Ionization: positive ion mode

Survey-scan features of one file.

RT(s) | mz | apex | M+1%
359 | 456.223 | 6.1e1 | -
359 | 470.231 | 3.6e1 | -
359 | 110.025 | 1.8e1 | -
359 | 697.130 | 4.5e1 | -
359 | 130.012 | 1.5e1 | -
360 | 171.991 | 1.3e1 | -
361 | 331.071 | 1.3e1 | -
362 | 141.964 | 4.3e1 | -
362 | 102.020 | 2.0e1 | -
363 | 699.146 | 5.7e1 | -
363 | 700.134 | 1.9e1 | -
363 | 632.126 | 1.6e1 | -
364 | 757.146 | 4.5e1 | -
364 | 177.055 | 4.2e1 | -
365 | 527.116 | 1.2e1 | -
365 | 145.935 | 1.1e1 | -
365 | 143.045 | 1.2e1 | -
366 | 128.960 | 4.6e1 | -
366 | 659.189 | 1.1e1 | -
368 | 141.961 | 4.1e1 | -
369 | 154.992 | 1.3e1 | -
369 | 159.965 | 1.4e1 | -
369 | 493.108 | 1.1e1 | -
370 | 671.152 | 4.5e1 | -
370 | 331.069 | 3.6e1 | -
370 | 102.024 | 1.4e1 | -
370 | 171.998 | 1.4e1 | -
371 | 158.005 | 3.7e1 | -
372 | 100.514 | 1.5e1 | -
373 | 111.023 | 5.7e1 | -
373 | 111.990 | 1.9e1 | -
374 | 139.992 | 1.6e1 | -
374 | 699.159 | 2.4e1 | -
374 | 115.969 | 2.0e1 | -
374 | 159.971 | 1.2e1 | -
375 | 102.021 | 1.9e1 | -
376 | 803.135 | 6.5e1 | -
376 | 287.055 | 1.9e1 | -
376 | 112.964 | 1.6e1 | -
377 | 773.136 | 4.4e1 | 50
378 | 112.022 | 2.8e1 | -
378 | 177.057 | 2.0e1 | -
378 | 100.512 | 1.0e1 | -
379 | 714.238 | 4.1e1 | -
379 | 169.978 | 1.7e1 | -
379 | 301.242 | 5.3e1 | -
379 | 437.260 | 1.1e1 | -
380 | 154.992 | 1.7e1 | -
381 | 457.085 | 4.8e1 | -
381 | 186.955 | 4.6e1 | -
381 | 683.308 | 2.3e1 | -
381 | 1209.231 | 1.1e1 | -
382 | 130.011 | 2.2e1 | -
383 | 159.968 | 1.4e1 | -
383 | 331.070 | 1.1e1 | -
383 | 670.159 | 1.1e1 | -
384 | 128.955 | 5.5e1 | -
384 | 605.249 | 1.9e1 | -
385 | 547.257 | 3.6e1 | -
385 | 255.207 | 2.7e1 | -
385 | 112.967 | 1.5e1 | -
385 | 156.959 | 1.1e1 | -
385 | 453.098 | 1.0e1 | -
386 | 141.965 | 3.9e1 | -
386 | 110.023 | 2.2e1 | -
386 | 112.021 | 3.1e1 | -
387 | 529.228 | 3.6e1 | -
387 | 530.242 | 1.4e1 | -
388 | 158.004 | 3.1e1 | -
388 | 143.043 | 1.0e1 | -
388 | 269.131 | 3.2e1 | -
389 | 111.992 | 1.6e1 | -
389 | 171.994 | 1.5e1 | -
389 | 182.973 | 1.2e1 | -
389 | 159.968 | 1.4e1 | -
390 | 893.393 | 1.2e1 | -
392 | 169.977 | 1.7e1 | -
392 | 893.758 | 1.3e1 | -
394 | 156.967 | 1.6e1 | -
394 | 563.222 | 1.5e1 | -
395 | 159.968 | 1.3e1 | -
395 | 117.942 | 1.0e1 | -
396 | 158.006 | 4.1e1 | -
396 | 711.312 | 1.8e1 | -
396 | 115.972 | 1.7e1 | -
397 | 102.021 | 1.5e1 | -
397 | 100.512 | 1.3e1 | -
397 | 301.238 | 3.2e1 | -
397 | 112.959 | 1.6e1 | -
398 | 801.235 | 3.5e1 | -
398 | 764.355 | 2.6e1 | 47
399 | 169.980 | 2.1e1 | -
399 | 130.013 | 1.9e1 | -
399 | 100.515 | 1.4e1 | -
399 | 770.298 | 1.3e1 | -
399 | 141.961 | 3.2e1 | -
400 | 112.020 | 2.9e1 | -
401 | 141.963 | 4.4e1 | -
401 | 111.988 | 2.6e1 | -
402 | 158.003 | 3.3e1 | -
